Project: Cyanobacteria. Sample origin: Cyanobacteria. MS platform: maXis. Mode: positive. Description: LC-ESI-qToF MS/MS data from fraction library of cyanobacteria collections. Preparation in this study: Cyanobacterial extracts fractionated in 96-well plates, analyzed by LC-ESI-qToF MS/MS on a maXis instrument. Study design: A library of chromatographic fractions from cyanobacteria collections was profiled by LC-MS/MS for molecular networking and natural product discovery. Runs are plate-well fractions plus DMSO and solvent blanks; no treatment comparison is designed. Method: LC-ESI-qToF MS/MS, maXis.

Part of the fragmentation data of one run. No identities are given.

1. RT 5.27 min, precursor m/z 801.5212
top, >60%: 799.4456 758.1719 737.6912 736.4376 725.2789 720.2339 711.3309 700.9970 679.1498 678.1802 668.9605 660.2794 650.1622 617.0913 569.7968 528.2869 513.7820 470.7490 422.1558 394.8513 342.9217 338.2681 293.2153 252.9894 217.1941 217.1150 185.1284

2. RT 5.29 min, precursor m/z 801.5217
top, >60%: 799.5458 798.5397 798.4835 797.8312 795.5056 790.1037 787.7336 770.3749 755.2099 750.8082 744.5609 724.1054 719.5552 693.1729 671.8666 664.9000 640.0021 634.3906 609.6976 594.4327 591.2830 587.3021 572.3173 567.3053 468.3554 440.1222 375.1482 369.1895 358.1569 337.0904 327.9057 288.9133 280.0384 266.9694 233.1874 226.9599

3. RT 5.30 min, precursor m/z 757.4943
top, >60%: 745.2344 719.4003 718.3492 663.2896 657.7911 596.0691 579.4812 516.2795 460.7934 454.1652 447.3076 442.1202 357.1106 306.1026 243.9424 | high, 25-60%: 723.1846 647.9969 623.1771 365.1472 349.1931 345.1956 269.9531 226.9539 158.9621

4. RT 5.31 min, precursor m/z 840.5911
top, >60%: 839.0493 838.4451 824.8878 774.0027 738.9834 693.4296 670.8662 551.1815 500.3511 426.1684 414.2641 378.0796 339.2680 210.1599 184.0657 177.1107 164.0634 | high, 25-60%: 823.3624 646.6855 605.8951 465.9079 267.1711 239.0897

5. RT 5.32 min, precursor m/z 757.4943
top, >60%: 755.4763 753.5249 753.3901 726.1198 720.3608 716.4296 709.2244 691.0518 682.0097 636.3414 623.7679 616.9917 614.9320 583.9447 576.7411 544.2086 525.0298 523.2766 519.0956 488.4736 486.8563 441.3000 426.3118 407.1813 377.1975 329.2510 323.2192 304.2389 295.2427 278.2124 269.9463 251.0966 231.0344 226.9537 213.7525 156.0869

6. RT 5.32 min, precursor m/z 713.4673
top, >60%: 710.4546 674.0861 665.7208 645.7591 625.0559 609.4465 588.7687 570.4519 565.0601 562.7302 539.3401 528.8170 525.2761 511.8885 509.1635 500.2260 500.1147 419.0818 411.0659 410.2673 408.1738 344.2161 343.2862 339.2714 337.1486 301.2021 287.1904 267.0765 263.1201 237.1486 220.9348 201.0880 176.0280 170.0929 141.9466 131.0734

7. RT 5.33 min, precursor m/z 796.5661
top, >60%: 277.2150 | high, 25-60%: 776.2849 774.5724 738.7826 726.9567 629.7968 535.2759 520.3932 507.0640 483.8792 392.8681 378.2573 374.1694 347.1949 293.2285 278.2094 233.1904 203.1137 177.1096 167.1108 166.0987 165.0897 163.1087 | mid, 5-25%: 779.5302

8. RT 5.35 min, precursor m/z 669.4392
top, >60%: 643.3240 628.6189 624.7254 624.1212 622.8093 602.4755 582.2463 566.2532 558.6965 553.2531 549.2533 532.2048 523.2667 476.2094 472.1487 448.4910 442.9365 435.2548 435.1178 419.2147 415.2024 398.9229 380.1642 362.1981 358.1304 357.1443 325.2549 315.2190 294.2110 273.1308 251.1345 226.9478 194.9383 185.0931 171.0626 147.9921

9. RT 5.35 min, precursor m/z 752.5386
top, >60%: 735.4872 634.2901 | high, 25-60%: 749.2872 736.5181 685.0643 666.2193 660.9797 632.6622 581.2117 571.2606 569.2502 560.4384 532.2048 523.2713 493.7929 439.0497 436.2602 435.3129 406.9606 390.8276 389.4164 387.6785 329.1826 313.1941 293.1980 277.2214 247.1388 244.1382 233.1946 233.1053 209.1167 177.1071 165.0949 161.0894 159.1176 147.0831

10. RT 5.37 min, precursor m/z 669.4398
top, >60%: 667.4701 665.4782 657.1638 648.4180 619.8979 601.2653 589.7841 557.2821 554.2325 552.0466 540.2287 539.0821 536.2026 534.6461 530.9985 525.2449 523.2172 497.9815 451.9373 435.2220 429.0907 419.2210 401.2720 397.2595 348.0600 340.1376 331.1791 315.1805 293.2106 285.2414 240.9182 226.9570 188.0809 185.8848 174.0141 170.1010

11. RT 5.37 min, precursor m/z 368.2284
top, >60%: 293.2092 | high, 25-60%: 366.2113 365.7121 365.2110 289.1219 | mid, 5-25%: 366.7045 358.2626 357.2161 349.7216 341.9716 324.1184 313.0923 312.7403 311.1093 307.1414 303.1157 280.0952 275.1511 268.1741 258.2733 258.1154 253.1130 252.1229 251.1192 244.1011 243.1112 242.1121 237.0938 224.1066 171.0367 165.0925 160.0581 115.0771 99.9917

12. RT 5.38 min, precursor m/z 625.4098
top, >60%: 356.9116 355.1728 347.1694 309.1760 243.1196 | high, 25-60%: 604.4415 604.2017 597.7081 580.1237 560.8254 554.6121 534.2090 527.3589 499.0257 497.1913 455.7446 439.2503 425.2981 391.1901 374.2855 359.2464 358.1537 357.2011 357.1434 354.2320 353.2700 338.2646 311.2322 288.9338 287.1672 279.1567 218.0780 170.0906 149.1007 144.0936 130.0866

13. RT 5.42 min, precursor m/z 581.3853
top, >60%: 309.1823 | mid, 5-25%: 566.5043 553.3889 529.8521 519.2682 509.2659 486.2551 482.2915 445.4027 438.1577 435.0140 401.8259 375.1957 353.2248 335.1237 323.1156 318.1693 313.2188 312.2052 311.1866 310.1792 294.2052 293.2033 291.1671 288.1627 286.9511 215.0919 213.1109 186.0854 184.1062 171.0756 170.0878 169.1004 155.0657 153.1644 139.1203

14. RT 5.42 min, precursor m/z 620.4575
top, >60%: 604.4103 603.4078 233.1872 177.1124 | high, 25-60%: 555.3757 379.7453 324.0572 321.2374 315.1766 287.1400 278.2428 277.2137 247.2139 147.0841 121.0653 | mid, 5-25%: 604.1668 591.0457 558.2215 508.2346 467.7524 446.9750 434.9435 399.2410 352.2492 351.1731 350.9878 349.2576 347.2284 303.2330 260.1682 259.1163 243.1255 230.1189 214.1194 184.1035 133.0880

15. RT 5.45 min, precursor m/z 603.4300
top, >60%: 321.2418 277.2148 133.0843 | high, 25-60%: 492.3046 491.2826 403.2336 335.2169 309.1935 265.1621 234.1947 233.1881 221.1346 211.1390 179.1124 178.1149 177.1130 165.0865 147.0788 | mid, 5-25%: 515.3615 492.2769 466.2471 409.2979 333.1923 303.2371 297.1631 278.2193 255.1531 211.1072 206.0658 201.0344 195.1134 163.1073 161.1206 148.0865 134.1006 131.0780

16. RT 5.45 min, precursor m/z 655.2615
top, >60%: 569.2339 568.2292 553.2095 524.1935 523.1909 | high, 25-60%: 641.2057 582.3782 575.2250 570.2440 557.0701 552.2330 551.2314 547.1611 540.2324 539.2236 525.0483 524.2414 510.2191 509.2115 497.2090 495.2313 492.2286 481.2308 477.2393 449.2289 415.9670 410.0015 383.2749 343.2348 293.2175 238.1090 230.1279 211.1419 205.1554 201.0683 186.0339

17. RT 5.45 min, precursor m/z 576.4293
top, >60%: 309.1834 | high, 25-60%: 560.3851 559.3821 133.0838 | mid, 5-25%: 574.4091 548.4700 536.3956 471.3447 452.2753 447.2545 442.3168 404.1351 359.1631 321.2316 310.1769 309.1253 307.2506 307.2143 306.0224 305.2048 293.2202 278.2262 259.8922 254.1555 243.1156 213.1333 195.1190 184.1305 178.0964 177.1097 165.0926 160.1183 147.0855 121.0667 107.9677 103.0516

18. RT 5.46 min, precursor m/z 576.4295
top, >60%: 559.3832 | high, 25-60%: 560.3903 309.1798 233.1899 121.0642 | mid, 5-25%: 533.1373 501.2284 494.2707 471.3344 453.2875 452.6860 447.2595 417.2385 390.8867 350.0973 323.1765 317.0591 310.1816 296.2251 290.2001 278.2148 273.1901 259.2061 253.1444 234.1902 225.2272 221.1386 210.8211 204.0907 177.1111 169.1056 165.0960 147.0789 142.0605 133.0886 127.0379

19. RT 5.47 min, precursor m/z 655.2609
top, >60%: 568.2290 553.2051 539.2220 | high, 25-60%: 569.2357 554.2025 540.2393 524.1979 523.1979 505.2287 467.2092 | mid, 5-25%: 653.4340 653.2101 615.3569 596.2496 570.2418 555.2350 552.2191 551.2329 541.2376 540.1033 536.1896 524.2354 516.2342 508.2391 499.3454 497.2885 496.2593 495.2320 491.1983 449.2416 434.1469 422.1228 338.1435 316.0924 271.2265 152.1169

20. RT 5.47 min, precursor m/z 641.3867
top, >60%: 638.3415 636.2063 597.3304 596.1474 563.3917 563.2358 511.3486 494.2397 484.2210 483.1967 472.0753 465.2593 458.1393 445.2306 428.1797 405.9857 396.6525 372.1708 369.2391 368.8759 367.1769 355.2475 325.8905 310.1830 277.2180 195.1012 148.1228 124.0344 | high, 25-60%: 588.0739 502.2180 469.1869 408.7130 317.2576 259.2093 226.9598 223.0581

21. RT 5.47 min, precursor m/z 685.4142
top, >60%: 641.3598 418.8824 414.2559 294.2076 253.1064 150.9581 129.0784 | high, 25-60%: 683.2269 619.7982 600.3192 598.2672 588.2863 580.1951 572.2266 564.2092 555.2303 553.2499 552.2385 550.2333 536.2390 515.2941 478.2398 461.7331 457.1898 431.7410 413.3046 413.2551 401.2636 350.2016 307.2248 293.2151 227.9053 218.1130 192.0620 171.0079 164.9185

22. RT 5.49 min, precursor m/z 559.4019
top, >60%: 293.2083 | mid, 5-25%: 447.2616 359.2035 321.2457 277.2173 233.1904 177.1123 133.0862 | low, <5%: 294.2109 278.2196 209.1184

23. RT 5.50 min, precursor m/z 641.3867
top, >60%: 639.3577 598.3256 583.2127 556.2307 371.1606 | high, 25-60%: 635.7547 597.3260 597.2747 591.1281 584.2049 569.2599 555.2235 553.2860 542.2168 541.2001 521.1158 519.7401 511.2325 502.5973 498.1899 497.2220 476.2487 470.2000 446.0415 401.7183 375.8462 314.2799 309.1748 305.8937 291.8740 282.3177 281.1385 259.1004 217.0416 189.0346 145.1058

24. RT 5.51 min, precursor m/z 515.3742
top, >60%: 403.2324 | high, 25-60%: 321.2413 277.2153 233.1906 177.1133 133.0874 | mid, 5-25%: 477.2176 441.2920 427.3013 418.9843 409.3047 405.2419 404.2369 377.8589 359.2050 349.9000 345.9280 309.1743 300.2360 297.1700 278.2244 272.0170 271.1634 265.1644 259.2038 242.2264 239.1451 234.2026 221.1423 211.1333 209.1168 191.1079 178.1122 175.0994 165.0921 105.9179

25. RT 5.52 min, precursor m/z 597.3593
top, >60%: 595.3936 582.4551 581.3749 555.2982 553.3026 539.8027 539.3034 537.0227 531.5301 528.1676 526.2575 521.0930 509.2940 485.7418 477.8482 477.2523 445.9784 416.2431 414.8110 414.1749 400.1840 376.1355 340.1813 331.2223 327.1312 299.9429 275.1343 263.2042 263.1234 251.0872 248.0564 247.1858 207.0583 204.1504 201.0740 189.0400

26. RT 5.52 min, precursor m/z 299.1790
top, >60%: 297.2056 290.6953 278.1498 276.2545 270.1329 240.9860 233.1904 223.1145 207.0526 201.1022 197.0139 183.0815 173.1277 169.0642 163.9742 152.0580 135.0797 134.9617 102.0198 79.9451 | high, 25-60%: 279.2296 277.0954 273.9604 261.2224 258.2812 233.0658 214.9178 189.0454 145.0219 118.0723

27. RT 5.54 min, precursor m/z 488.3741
top, >60%: 471.3290 | high, 25-60%: 472.3363 359.2057 | mid, 5-25%: 479.9076 472.2260 446.1544 442.1853 419.1752 417.9415 383.1646 383.1573 365.1437 364.8272 360.2019 328.1503 324.1535 323.1153 313.2712 313.1726 293.2352 293.2101 282.1902 277.2199 276.0094 265.1706 260.1133 243.1501 220.9346 215.0579 177.1281 166.0986 165.0918 149.0931 147.1119 121.0652 107.0843

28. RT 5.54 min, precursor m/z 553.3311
top, >60%: 509.2751 132.9897 | high, 25-60%: 551.7508 551.3816 551.2787 518.6555 512.1899 507.1193 487.1282 478.4655 476.1654 469.2035 453.1641 385.1352 383.1537 368.1457 349.1219 343.2012 327.1920 306.1649 299.1714 293.2147 289.1429 287.1194 287.0890 286.3140 284.1125 281.2115 280.1845 278.1064 268.0008 253.9300 233.0685 225.0029 197.0975 159.1149

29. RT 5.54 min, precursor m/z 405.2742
top, >60%: 293.2073 | high, 25-60%: 389.2039 386.2296 366.1399 364.2763 362.9063 338.1467 330.1036 310.2352 308.9046 301.1812 299.1159 294.1356 293.1299 283.9448 279.1362 274.8798 273.9699 222.0127 220.1396 219.0160 185.9386 171.0598 171.0181 147.0781

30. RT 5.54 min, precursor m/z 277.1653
top, >60%: 258.1559 233.0670 164.9924 123.1161 | high, 25-60%: 275.1703 275.1054 266.1177 258.0727 251.0806 236.9462 235.0677 235.0171 234.0692 233.1840 217.1263 207.0581 191.1884 189.0398 174.0426 166.0858 163.9052 161.0610 151.8640 149.0275 146.0253 145.0121 118.0246 80.8873

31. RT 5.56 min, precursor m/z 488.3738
top, >60%: 471.3329 | high, 25-60%: 472.3369 359.2060 | mid, 5-25%: 486.3207 485.1891 473.3212 471.4050 461.1215 434.2297 431.4597 423.2437 421.8896 419.1348 407.1716 401.1699 352.9703 293.1945 279.2195 278.2194 275.0747 265.1805 259.2063 247.1606 243.1223 240.8901 240.1061 233.1874 209.1168 178.1202 177.1104 171.0666 165.0938 160.1233 155.0617 149.1272 142.0620

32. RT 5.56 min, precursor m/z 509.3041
top, >60%: 507.3726 464.8900 456.9726 450.1909 449.9714 445.1212 444.5042 442.1659 439.1538 433.1438 424.1450 423.2478 413.2801 408.1136 385.0925 377.2207 376.2009 369.0668 341.3016 312.2613 309.1917 305.0622 301.1745 282.1370 275.2002 263.1459 244.1039 233.0731 227.2086 225.2271 219.0103 189.0509 176.9905 145.1033 144.0528 | high, 25-60%: 431.1240

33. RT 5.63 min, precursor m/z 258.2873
top, >60%: 211.2039 | high, 25-60%: 256.2938 240.2639 225.1050 183.0602 167.1446 162.9760 | mid, 5-25%: 256.3211 256.2703 246.0360 243.0421 239.2045 232.0221 230.2460 228.1430 212.2078 202.9836 196.1380 189.0457 186.0287 183.0844 155.1449 142.8517 135.0544 124.9872 123.1186 113.0600 105.0677

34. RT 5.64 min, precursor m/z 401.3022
top, >60%: 383.2768 354.8654 271.1547 239.2349 145.0437 | high, 25-60%: 399.3449 397.6763 389.6526 388.8791 381.3065 355.1729 333.2614 316.1671 305.1253 293.1340 290.0750 250.9457 249.0105 233.1894 217.2207 210.1255 207.0958 200.8824 175.0343 151.0977 129.0491 127.0381 109.0999 97.0269

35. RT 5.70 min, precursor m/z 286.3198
top, >60%: 284.2973 220.9368 206.0917 | high, 25-60%: 283.1043 276.1853 271.2235 269.9271 268.3006 266.1411 258.8956 243.2623 243.1444 223.8049 215.0409 184.9769 181.0247 159.1178 153.0217 147.0338 139.1181 131.1078 113.0853

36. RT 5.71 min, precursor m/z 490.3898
top, >60%: 401.1683 365.1468 | high, 25-60%: 424.1887 419.1764 387.1580 384.1576 383.1539 366.1466 275.2501 155.0694 | mid, 5-25%: 488.3579 487.3094 486.1355 456.7010 450.6985 434.2386 433.1196 425.1740 424.8919 411.2400 404.1795 403.1624 399.2692 391.7216 381.1826 372.8814 371.1702 369.1362 357.1559 347.2325 327.2107 284.3044 284.1097 259.1134 217.0652 158.9597

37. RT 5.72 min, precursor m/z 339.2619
top, >60%: 337.1061 | high, 25-60%: 337.6975 318.6775 252.1704 249.1342 242.2887 212.9999 179.9659 175.1106 143.0325 137.1323 | mid, 5-25%: 337.2661 337.2259 337.1711 321.1407 319.6552 309.1467 307.0403 301.1681 298.1467 284.1903 261.0134 210.0591 186.8792 173.9958 171.9698 133.0634

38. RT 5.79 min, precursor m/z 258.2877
top, >60%: 256.2999 | high, 25-60%: 256.2611 241.1746 240.2699 178.1230 | mid, 5-25%: 256.1107 237.9955 223.1652 219.0917 216.9654 213.0782 211.2259 197.9670 197.0476 195.1441 194.8801 192.9374 183.1192 178.9474 168.9970 153.8919 149.1347 147.9825 134.9502 127.0761 112.9647 101.9475

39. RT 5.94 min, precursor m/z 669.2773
top, >60%: 569.2343 568.2316 553.2178 523.2008 | high, 25-60%: 667.4604 659.3386 580.2767 580.1904 579.7303 570.2396 554.1965 551.2315 540.2325 535.2374 534.2377 526.2074 524.1934 520.3528 507.2347 373.1656 322.1376 318.2688 316.1102 315.0919 289.1569 197.0056 171.0210 169.0875 163.1623 149.1322 137.1345 | mid, 5-25%: 498.2145 497.2175 457.2368 429.3089 105.0676

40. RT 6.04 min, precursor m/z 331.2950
top, >60%: 313.2736 239.2368 | mid, 5-25%: 329.2153 315.2779 315.2122 314.2749 313.3353 311.1760 310.0641 309.0276 294.1259 288.2237 283.1310 279.2265 257.2502 242.2266 241.2502 240.2434 237.8881 226.0435 223.1058 221.2225 210.2379 203.0639 173.1566 169.1989 165.1624 149.0594 138.1339 133.1024 129.9913 123.1179 109.1227 109.1002 107.0866 95.0853
